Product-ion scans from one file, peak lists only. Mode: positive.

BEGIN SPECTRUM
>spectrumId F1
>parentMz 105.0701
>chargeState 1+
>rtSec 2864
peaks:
> 77.0273:100%
> 51.0133:32%
> 79.0428:28%
> 103.0420:18%
> 65.0279:5%
> 53.0289:2%
END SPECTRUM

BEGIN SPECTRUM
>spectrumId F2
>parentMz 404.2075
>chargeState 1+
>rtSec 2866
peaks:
> 105.0574:100%
> 121.0516:52%
> 69.0225:12%
> 129.0413:11%
> 147.0515:8%
> 111.0310:5%
> 83.0372:4%
> 106.0603:3%
> 85.0162:3%
> 267.1085:3%
> 119.0361:2%
> 93.0573:2%
> 91.0271:2%
> 81.0216:2%
END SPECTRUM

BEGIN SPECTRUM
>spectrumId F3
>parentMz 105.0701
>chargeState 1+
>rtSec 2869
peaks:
> 77.0270:100%
> 51.0130:28%
> 79.0426:26%
> 103.0414:14%
> 65.0273:4%
> 53.0286:4%
END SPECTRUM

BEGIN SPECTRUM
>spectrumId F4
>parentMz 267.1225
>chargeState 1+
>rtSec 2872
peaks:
> 121.0564:100%
> 93.0617:88%
> 69.0266:83%
> 61.0222:38%
> 57.0270:37%
> 207.0915:20%
> 85.0219:20%
> 81.0625:15%
> 73.0206:14%
> 43.0122:13%
> 105.0610:12%
> 45.0280:11%
> 59.0422:11%
> 109.0545:11%
END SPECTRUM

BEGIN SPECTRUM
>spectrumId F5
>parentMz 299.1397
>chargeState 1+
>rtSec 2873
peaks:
> 271.1351:100%
> 225.0926:26%
> 284.1067:24%
> 240.1156:19%
> 254.1087:17%
> 257.1203:15%
> 239.1089:14%
> 212.1218:14%
> 282.1036:8%
> 211.1149:8%
> 256.1130:6%
> 198.1060:6%
> 197.0986:6%
> 226.1040:5%
END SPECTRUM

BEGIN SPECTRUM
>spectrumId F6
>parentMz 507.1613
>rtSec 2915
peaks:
> 193.9200:100%
> 113.9632:60%
> 345.1508:51%
> 425.1062:40%
> 234.9467:27%
> 154.9899:26%
> 426.1099:5%
> 346.1526:4%
> 161.9687:4%
> 202.9965:4%
> 194.9227:3%
> 114.9656:2%
> 72.9366:2%
END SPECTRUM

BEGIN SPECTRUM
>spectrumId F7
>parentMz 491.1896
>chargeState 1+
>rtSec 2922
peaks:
> 409.1360:100%
> 177.9475:93%
> 136.9210:69%
> 410.1400:9%
> 329.1732:8%
> 56.0495:5%
> 450.1621:4%
> 84.0799:4%
> 255.1150:4%
> 123.0402:3%
> 123.1176:3%
> 169.1190:3%
> 105.0677:3%
> 127.0745:3%
END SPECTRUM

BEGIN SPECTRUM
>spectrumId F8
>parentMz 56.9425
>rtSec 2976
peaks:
> 56.9425:100%
> 42.0346:7%
END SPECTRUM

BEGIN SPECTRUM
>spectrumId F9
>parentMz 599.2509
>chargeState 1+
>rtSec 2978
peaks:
> 599.2560:100%
> 581.2383:44%
> 582.2566:21%
> 313.1542:16%
> 297.1237:15%
> 285.1233:14%
> 299.1389:9%
> 313.1185:8%
> 301.1562:6%
> 583.2629:4%
> 298.1287:3%
> 279.2315:3%
> 227.1763:3%
> 431.0312:3%
END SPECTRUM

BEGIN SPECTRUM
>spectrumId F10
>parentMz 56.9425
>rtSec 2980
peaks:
> 56.9410:100%
> 42.0348:2%
END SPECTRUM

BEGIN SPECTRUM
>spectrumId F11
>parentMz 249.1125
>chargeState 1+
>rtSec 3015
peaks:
> 55.0534:100%
> 153.0522:65%
> 207.0995:15%
> 189.0876:15%
> 91.0531:6%
> 165.0535:4%
> 79.0517:4%
> 161.0922:4%
> 133.0980:4%
> 43.0168:3%
> 107.0846:3%
> 145.1004:3%
> 105.0685:3%
> 135.0412:2%
END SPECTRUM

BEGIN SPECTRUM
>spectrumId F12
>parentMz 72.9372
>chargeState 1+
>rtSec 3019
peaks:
> 72.9364:100%
> 55.9340:84%
> 42.0339:12%
> 55.9560:6%
> 55.0536:6%
> 44.9954:5%
> 57.0562:4%
> 41.0380:3%
> 43.0340:3%
> 44.0490:3%
END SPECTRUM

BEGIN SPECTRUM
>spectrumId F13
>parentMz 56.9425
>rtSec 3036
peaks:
> 56.9412:100%
> 41.0386:25%
> 54.0350:22%
END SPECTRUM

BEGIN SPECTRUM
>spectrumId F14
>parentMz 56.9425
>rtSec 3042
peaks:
> 56.9424:100%
> 42.0337:7%
> 54.9372:4%
END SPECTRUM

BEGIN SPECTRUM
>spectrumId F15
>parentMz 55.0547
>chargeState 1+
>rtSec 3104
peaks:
> 55.0549:100%
> 40.0322:38%
> 53.0380:24%
> 51.0217:18%
> 40.0564:2%
END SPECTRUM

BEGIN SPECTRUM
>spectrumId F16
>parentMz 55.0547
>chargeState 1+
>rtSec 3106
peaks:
> 40.0311:100%
> 53.0385:49%
> 55.0544:16%
> 47.7330:10%
END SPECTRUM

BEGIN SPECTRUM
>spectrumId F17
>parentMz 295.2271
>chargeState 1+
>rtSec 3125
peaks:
> 71.0837:100%
> 43.0531:94%
> 67.0528:84%
> 277.2147:77%
> 81.0679:61%
> 295.2249:58%
> 93.0682:54%
> 95.0835:46%
> 99.0783:45%
> 107.0833:42%
> 121.0985:36%
> 151.1101:33%
> 97.0988:33%
> 95.0473:30%
END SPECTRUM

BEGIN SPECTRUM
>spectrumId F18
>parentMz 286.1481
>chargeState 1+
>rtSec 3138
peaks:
> 201.0550:100%
> 135.0440:23%
> 286.1442:22%
> 112.0755:7%
> 171.0439:6%
> 143.0489:6%
> 115.0539:4%
> 69.0699:4%
> 173.0595:4%
> 84.0807:3%
> 86.0962:3%
> 202.0576:2%
> 151.0987:2%
END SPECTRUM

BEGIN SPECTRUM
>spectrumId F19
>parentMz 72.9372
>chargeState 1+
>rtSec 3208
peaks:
> 55.9343:100%
> 72.9371:72%
> 57.0580:20%
> 56.0492:11%
> 43.9837:5%
> 44.9917:4%
> 41.0133:3%
END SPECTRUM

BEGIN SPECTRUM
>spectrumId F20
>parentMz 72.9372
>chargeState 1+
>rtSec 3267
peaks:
> 72.9368:100%
> 55.9343:80%
> 57.0573:16%
> 42.0341:9%
> 55.0539:6%
> 56.0486:6%
> 45.0337:4%
> 58.0397:4%
> 44.0494:3%
> 44.0128:2%
> 41.0374:2%
> 45.0531:2%
END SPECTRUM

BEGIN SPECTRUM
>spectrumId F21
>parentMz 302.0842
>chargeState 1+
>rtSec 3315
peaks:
> 215.0516:100%
> 213.0359:20%
> 173.0047:11%
> 175.0201:10%
> 161.1322:4%
> 96.9734:3%
> 117.0691:2%
> 97.9687:2%
> 216.0553:2%
END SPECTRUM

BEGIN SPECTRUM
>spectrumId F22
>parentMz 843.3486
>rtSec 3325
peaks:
> 575.2156:100%
> 576.2187:13%
> 531.2249:10%
> 263.0952:6%
> 487.2358:5%
> 307.0844:2%
END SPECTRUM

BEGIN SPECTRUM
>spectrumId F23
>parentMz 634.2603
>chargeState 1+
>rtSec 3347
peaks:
> 634.2585:100%
> 299.1385:13%
> 300.1417:13%
> 430.1681:5%
> 428.1517:4%
> 429.1637:3%
> 427.1484:2%
> 302.1211:2%
> 301.1186:1%
> 205.0967:1%
> 516.2299:1%
> 327.1341:1%
> 616.2479:1%
> 333.1445:1%
END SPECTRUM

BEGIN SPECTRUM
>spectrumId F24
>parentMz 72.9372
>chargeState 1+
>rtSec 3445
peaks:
> 55.9345:100%
> 72.9369:87%
> 43.0177:11%
> 57.0335:3%
> 44.9961:3%
END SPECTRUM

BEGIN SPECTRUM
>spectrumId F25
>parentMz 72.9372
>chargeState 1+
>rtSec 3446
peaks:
> 72.9368:100%
> 55.9345:72%
> 45.0345:17%
> 44.9976:15%
> 43.0177:5%
> 56.9656:2%
> 55.0527:2%
> 56.1453:2%
> 43.0326:2%
END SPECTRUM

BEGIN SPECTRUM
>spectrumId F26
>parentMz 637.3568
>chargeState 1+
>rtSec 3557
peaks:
> 637.3542:100%
> 461.3235:77%
> 462.3251:10%
END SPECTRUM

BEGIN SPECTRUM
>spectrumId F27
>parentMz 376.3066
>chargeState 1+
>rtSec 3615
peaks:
> 135.1183:100%
> 95.0866:36%
> 89.0611:32%
> 151.0979:31%
> 45.0351:27%
> 153.1288:25%
> 109.1023:23%
> 107.0864:18%
> 83.0870:17%
> 191.1803:17%
> 121.1022:16%
> 149.1337:11%
> 209.1913:10%
> 69.0712:9%
END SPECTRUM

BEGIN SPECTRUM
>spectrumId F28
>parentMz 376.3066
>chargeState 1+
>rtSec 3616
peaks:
> 135.1387:100%
> 95.1057:40%
> 151.1186:36%
> 89.0794:33%
> 153.1497:26%
> 45.0499:25%
> 107.1062:22%
> 121.1225:21%
> 83.1048:21%
> 109.1217:21%
> 191.2017:21%
> 149.1547:12%
> 57.0876:12%
> 69.0885:12%
END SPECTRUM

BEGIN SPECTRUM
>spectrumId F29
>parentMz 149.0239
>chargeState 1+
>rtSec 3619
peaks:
> 65.0569:100%
> 93.0535:55%
> 121.0498:34%
END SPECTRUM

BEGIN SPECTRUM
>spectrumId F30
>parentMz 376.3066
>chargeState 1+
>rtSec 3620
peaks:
> 135.1384:100%
> 89.0793:38%
> 95.1053:36%
> 151.1182:33%
> 109.1216:29%
> 45.0497:28%
> 153.1493:27%
> 121.1220:18%
> 83.1048:17%
> 107.1059:17%
> 191.2018:16%
> 209.2128:12%
> 69.0881:11%
> 57.0870:11%
END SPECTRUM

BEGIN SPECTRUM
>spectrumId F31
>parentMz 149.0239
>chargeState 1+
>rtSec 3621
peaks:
> 65.0568:100%
> 93.0535:56%
> 121.0497:33%
END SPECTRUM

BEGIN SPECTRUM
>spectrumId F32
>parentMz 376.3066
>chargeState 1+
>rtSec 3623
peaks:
> 135.1383:100%
> 95.1053:43%
> 151.1184:35%
> 89.0791:33%
> 45.0496:27%
> 153.1491:27%
> 109.1214:25%
> 121.1218:21%
> 83.1047:19%
> 191.2017:18%
> 107.1057:17%
> 57.0869:12%
> 149.1538:10%
> 43.0334:10%
END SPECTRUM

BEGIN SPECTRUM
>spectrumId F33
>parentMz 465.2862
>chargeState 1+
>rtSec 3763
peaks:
> 271.2442:100%
> 149.1348:59%
> 109.1035:54%
> 163.1507:51%
> 121.1034:42%
> 95.0881:41%
> 81.0723:39%
> 161.1347:38%
> 107.0879:33%
> 215.1818:33%
> 135.1185:32%
> 175.1505:32%
> 147.1190:30%
> 159.1188:26%
END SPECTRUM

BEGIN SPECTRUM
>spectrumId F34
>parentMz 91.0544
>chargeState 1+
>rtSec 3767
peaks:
> 65.0410:100%
> 91.0565:63%
> 41.0408:10%
> 63.0249:7%
> 51.0251:6%
END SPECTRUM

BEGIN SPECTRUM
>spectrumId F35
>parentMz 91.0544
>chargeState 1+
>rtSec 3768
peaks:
> 65.0411:100%
> 91.0565:62%
> 41.0408:10%
> 63.0252:8%
> 51.0252:5%
END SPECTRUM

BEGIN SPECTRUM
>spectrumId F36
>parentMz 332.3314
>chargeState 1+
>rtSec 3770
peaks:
> 119.0868:100%
> 332.3324:22%
> 212.2388:16%
> 58.0668:6%
> 214.2555:3%
END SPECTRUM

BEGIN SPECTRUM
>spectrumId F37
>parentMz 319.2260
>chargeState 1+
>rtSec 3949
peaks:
> 319.2228:100%
> 163.1451:21%
> 95.0854:21%
> 93.0691:19%
> 81.0697:18%
> 109.1023:17%
> 111.1155:13%
> 105.0694:13%
> 135.1157:12%
> 57.0324:12%
> 227.1652:12%
> 203.1831:12%
> 259.2458:11%
> 111.0799:10%
END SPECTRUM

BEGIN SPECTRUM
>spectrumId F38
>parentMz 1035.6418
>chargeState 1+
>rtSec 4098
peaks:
> 1035.6388:100%
> 518.3232:36%
> 184.0726:6%
> 104.1064:5%
> 540.3054:4%
> 621.4211:3%
> 519.3296:2%
> 500.3122:2%
> 541.3051:1%
> 86.0966:1%
> 476.2769:1%
END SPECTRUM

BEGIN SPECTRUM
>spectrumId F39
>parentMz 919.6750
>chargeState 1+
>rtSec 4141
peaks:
> 426.3569:100%
> 919.6729:49%
> 427.3614:10%
> 494.3252:5%
> 104.1065:3%
END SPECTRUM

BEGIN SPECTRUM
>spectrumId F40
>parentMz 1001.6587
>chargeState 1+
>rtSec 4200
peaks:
> 1001.6581:100%
> 482.3245:14%
> 520.3400:13%
> 184.0733:12%
> 104.1070:3%
> 623.4380:1%
> 521.3427:1%
> 483.3271:1%
> 464.3146:1%
> 86.0960:1%
END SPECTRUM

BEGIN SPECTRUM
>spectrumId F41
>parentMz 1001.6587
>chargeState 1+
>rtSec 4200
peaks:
> 1001.6581:100%
> 520.3403:14%
> 482.3247:14%
> 184.0735:12%
> 104.1069:3%
> 623.4384:1%
> 521.3430:1%
> 483.3281:1%
> 86.0965:1%
> 464.3127:1%
END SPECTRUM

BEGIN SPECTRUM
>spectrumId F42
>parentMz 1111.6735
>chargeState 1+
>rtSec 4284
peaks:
> 1111.6716:100%
> 568.3390:12%
> 544.3386:12%
> 104.1068:6%
> 184.0732:3%
> 545.3420:1%
> 647.4376:1%
> 671.4379:1%
> 569.3425:1%
> 526.3281:1%
> 550.3282:1%
END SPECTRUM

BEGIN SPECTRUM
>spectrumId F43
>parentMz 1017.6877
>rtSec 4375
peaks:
> 1017.6860:100%
> 496.3395:22%
> 522.3548:14%
> 184.0740:13%
> 104.1067:9%
> 991.6686:7%
> 992.6772:2%
> 497.3441:2%
> 625.4502:1%
> 523.3561:1%
> 999.6563:1%
> 185.0778:1%
> 510.3541:1%
> 86.0967:1%
END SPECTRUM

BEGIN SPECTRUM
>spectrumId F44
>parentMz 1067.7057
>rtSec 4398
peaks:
> 1067.7028:100%
> 546.3544:12%
> 522.3542:12%
> 184.0732:11%
> 104.1063:3%
> 625.4512:1%
> 547.3589:1%
> 523.3584:1%
> 528.3470:1%
END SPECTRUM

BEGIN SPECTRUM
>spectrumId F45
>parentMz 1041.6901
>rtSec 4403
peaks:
> 1041.6879:100%
> 496.3388:14%
> 546.3550:14%
> 104.1066:7%
> 184.0730:4%
> 547.3575:1%
> 649.4531:1%
> 599.4382:1%
> 478.3290:1%
> 497.3403:1%
> 528.3442:1%
END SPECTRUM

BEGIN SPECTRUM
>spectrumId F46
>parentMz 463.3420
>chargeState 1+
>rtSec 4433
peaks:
> 463.3378:100%
> 445.3303:48%
> 313.2157:48%
> 349.2357:48%
> 427.3199:38%
> 331.2256:31%
> 409.3111:30%
> 399.3253:24%
> 99.0810:15%
> 301.2170:13%
> 329.2446:12%
> 289.2147:11%
> 295.2041:10%
> 95.0857:9%
END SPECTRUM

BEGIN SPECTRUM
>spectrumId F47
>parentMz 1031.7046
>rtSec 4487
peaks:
> 1031.7026:100%
> 522.3543:13%
> 510.3546:13%
> 104.1066:6%
> 184.0731:3%
> 613.4528:1%
> 625.4540:1%
> 523.3567:1%
> 511.3571:1%
> 492.3426:1%
> 504.3439:1%
END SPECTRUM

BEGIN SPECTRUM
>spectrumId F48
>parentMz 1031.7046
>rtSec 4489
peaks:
> 1031.7039:100%
> 522.3549:13%
> 510.3550:13%
> 104.1068:6%
> 184.0730:3%
> 625.4539:1%
> 613.4547:1%
> 523.3582:1%
> 511.3581:1%
> 504.3434:1%
END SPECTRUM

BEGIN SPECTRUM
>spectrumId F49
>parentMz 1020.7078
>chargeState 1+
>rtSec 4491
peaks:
> 1020.7045:100%
> 510.3549:17%
> 511.3579:16%
> 104.1067:10%
> 184.0730:6%
> 614.4540:3%
> 522.3528:3%
> 105.1088:2%
> 613.4529:1%
> 523.3600:1%
> 1003.6992:1%
> 512.3552:1%
> 86.0956:1%
> 544.3349:1%
END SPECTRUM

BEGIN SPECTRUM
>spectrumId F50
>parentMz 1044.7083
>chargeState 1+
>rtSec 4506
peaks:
> 1044.7047:100%
> 523.3578:15%
> 522.3545:14%
> 104.1070:8%
> 184.0732:2%
> 626.4563:2%
> 625.4502:1%
> 544.3378:1%
> 505.3425:1%
> 536.3703:1%
> 524.3619:1%
> 105.1104:1%
> 537.3697:1%
> 504.3423:1%
END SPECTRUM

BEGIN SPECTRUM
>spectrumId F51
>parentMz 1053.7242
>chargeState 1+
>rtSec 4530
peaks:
> 1053.7207:100%
> 482.3600:26%
> 104.1069:17%
> 572.3721:11%
> 504.3405:9%
> 505.3405:4%
> 532.3345:4%
> 136.0746:3%
> 86.0954:3%
> 1036.3314:3%
> 1048.3851:3%
> 1050.1493:3%
> 1047.3052:3%
> 544.3383:2%
END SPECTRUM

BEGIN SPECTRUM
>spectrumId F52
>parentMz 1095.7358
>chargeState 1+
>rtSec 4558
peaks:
> 1095.7314:100%
> 548.3701:26%
> 104.1069:13%
> 184.0732:4%
> 651.4694:3%
> 570.3535:3%
> 549.3766:2%
> 571.3550:2%
> 530.3611:1%
> 398.1985:1%
> 1092.9226:1%
> 562.3810:1%
> 1068.5885:1%
> 1087.5143:1%
END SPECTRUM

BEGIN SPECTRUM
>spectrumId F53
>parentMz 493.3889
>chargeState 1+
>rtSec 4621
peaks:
> 457.3658:100%
> 475.3764:77%
> 439.3559:68%
> 343.2622:67%
> 99.0801:45%
> 81.0696:40%
> 141.1265:31%
> 359.2936:27%
> 71.0853:25%
> 95.0857:25%
> 109.1005:21%
> 104.1066:21%
> 161.1311:20%
> 123.1165:19%
END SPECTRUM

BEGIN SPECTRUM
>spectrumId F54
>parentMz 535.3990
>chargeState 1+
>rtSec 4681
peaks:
> 535.3956:100%
> 339.2502:85%
> 104.1071:34%
> 219.1350:8%
> 105.1101:6%
> 340.2550:4%
> 255.1565:4%
> 184.0731:4%
> 517.3882:3%
> 499.3765:3%
> 311.2199:3%
> 481.3682:2%
END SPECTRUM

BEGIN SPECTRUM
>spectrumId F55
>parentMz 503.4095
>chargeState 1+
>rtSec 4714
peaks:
> 95.0854:100%
> 503.4055:58%
> 121.1011:28%
> 467.3878:20%
> 485.3975:15%
> 407.3174:12%
> 347.2940:6%
> 393.2984:6%
> 149.1310:6%
> 375.2873:5%
> 67.0543:5%
> 357.2794:5%
> 467.3470:5%
> 109.1008:5%
END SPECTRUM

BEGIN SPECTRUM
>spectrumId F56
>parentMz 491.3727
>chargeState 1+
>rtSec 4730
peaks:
> 491.3692:100%
> 473.3617:80%
> 437.3414:79%
> 403.3560:73%
> 455.3520:44%
> 427.3553:29%
> 413.3409:29%
> 97.1007:26%
> 83.0854:21%
> 431.3521:18%
> 119.0859:17%
> 327.2308:17%
> 81.0696:16%
> 395.3304:14%
END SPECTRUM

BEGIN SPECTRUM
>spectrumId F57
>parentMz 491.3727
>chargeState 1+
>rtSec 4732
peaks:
> 491.3691:100%
> 473.3620:97%
> 403.3560:96%
> 437.3405:93%
> 455.3506:53%
> 413.3399:52%
> 69.0699:27%
> 427.3567:23%
> 201.1626:22%
> 97.1009:21%
> 81.0698:19%
> 83.0857:19%
> 395.3317:18%
> 385.3456:18%
END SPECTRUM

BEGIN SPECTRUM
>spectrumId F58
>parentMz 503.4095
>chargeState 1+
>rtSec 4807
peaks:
> 503.4054:100%
> 467.3857:26%
> 485.3969:21%
> 95.0859:14%
> 407.3163:9%
> 371.2924:9%
> 347.2944:9%
> 97.1011:7%
> 485.3566:6%
> 389.3029:6%
> 443.3852:6%
> 83.0852:6%
> 69.0701:6%
> 81.0698:5%
END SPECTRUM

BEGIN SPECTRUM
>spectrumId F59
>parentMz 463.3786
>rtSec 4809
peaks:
> 177.0913:100%
> 445.3679:91%
> 463.3724:52%
> 403.3562:30%
> 57.0700:29%
> 139.0747:28%
> 427.3568:26%
> 411.3234:24%
> 137.0594:23%
> 179.0695:22%
> 71.0855:21%
> 184.0725:20%
> 69.0703:20%
> 97.1018:19%
END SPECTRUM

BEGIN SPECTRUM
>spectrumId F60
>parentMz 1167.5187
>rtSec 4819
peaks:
> 583.2548:100%
> 1167.5133:17%
> 584.2583:10%
> 869.3861:10%
END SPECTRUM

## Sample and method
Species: Homo sapiens
Acquired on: 6545 Q-TOF LC/MS
Study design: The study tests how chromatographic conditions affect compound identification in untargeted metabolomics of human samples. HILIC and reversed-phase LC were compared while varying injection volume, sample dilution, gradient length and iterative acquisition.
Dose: 50 uL injection
Study: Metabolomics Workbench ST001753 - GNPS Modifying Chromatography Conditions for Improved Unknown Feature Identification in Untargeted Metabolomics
